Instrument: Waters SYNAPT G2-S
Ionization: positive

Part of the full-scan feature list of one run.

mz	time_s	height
125.021	19	1.1e4
200.068	19	8.3e3
399.118	19	3.1e3
184.094	21	5.3e4
538.239	21	2.8e4
537.232	21	2.5e4
377.135	21	2.1e4
484.321	21	9.9e3
162.403	21	9.6e3
376.128	21	9.4e3
262.037	21	6.9e3
198.940	21	5.5e3
347.176	21	5.2e3
162.465	21	4.4e3
127.979	21	3.7e3
161.129	21	3.4e3
443.513	21	3.2e3
406.069	21	3.2e3
413.111	21	2.2e3
403.156	21	2.1e3
140.961	21	1.4e3
130.958	21	1.2e3
444.005	21	9.8e2
848.079	21	9.4e2
95.954	21	9.0e2
103.039	23	5.4e5
102.091	23	1.4e5
323.217	23	1.0e5
85.029	23	9.5e4
60.081	23	8.3e4
131.930	23	2.6e4
376.258	23	2.6e4
387.179	23	2.4e4
116.107	23	2.1e4
218.175	23	1.4e4
162.439	23	1.4e4
105.070	23	1.2e4
133.927	23	1.0e4
162.224	23	9.8e3
424.542	23	8.3e3
246.064	23	6.8e3
162.453	23	6.4e3
409.161	23	6.2e3
90.903	23	4.9e3
162.520	23	4.6e3
162.146	23	3.8e3
204.888	23	3.6e3
110.009	23	3.5e3
236.833	23	3.4e3
204.123	23	3.3e3
99.980	23	3.1e3
230.086	23	2.9e3
468.986	23	2.7e3
476.972	23	2.7e3
162.182	23	2.5e3
316.211	23	2.5e3
82.014	23	2.1e3
302.195	23	2.0e3
129.935	23	1.9e3
135.927	23	1.8e3
186.991	23	1.8e3
477.970	23	1.4e3
459.983	23	1.4e3
365.105	23	1.4e3
398.240	23	1.3e3
161.979	23	1.3e3
832.108	23	1.2e3
112.967	23	1.2e3
162.113	26	1.2e7
162.377	26	1.3e4
162.504	26	1.1e4
176.128	26	1.1e4
163.076	26	5.8e3
162.446	26	5.6e3
412.105	26	2.7e3
243.182	26	1.6e3
144.102	26	1.5e3
105.963	26	1.3e3
146.980	26	1.2e3
162.131	28	5.7e4
331.203	28	7.3e3
569.290	28	3.0e3
485.356	28	2.8e3
449.148	28	2.7e3
586.313	28	2.1e3
339.344	28	1.6e3
312.325	30	1.7e3
579.318	30	1.2e3
520.331	30	7.9e2
425.134	32	4.6e3
327.200	32	1.2e3
256.263	32	1.1e3
380.224	32	9.2e2
455.310	32	8.3e2
363.309	32	7.5e2
339.196	32	6.7e2
181.986	32	5.8e2
299.294	34	1.6e3
865.050	34	1.5e3
311.166	34	9.7e2
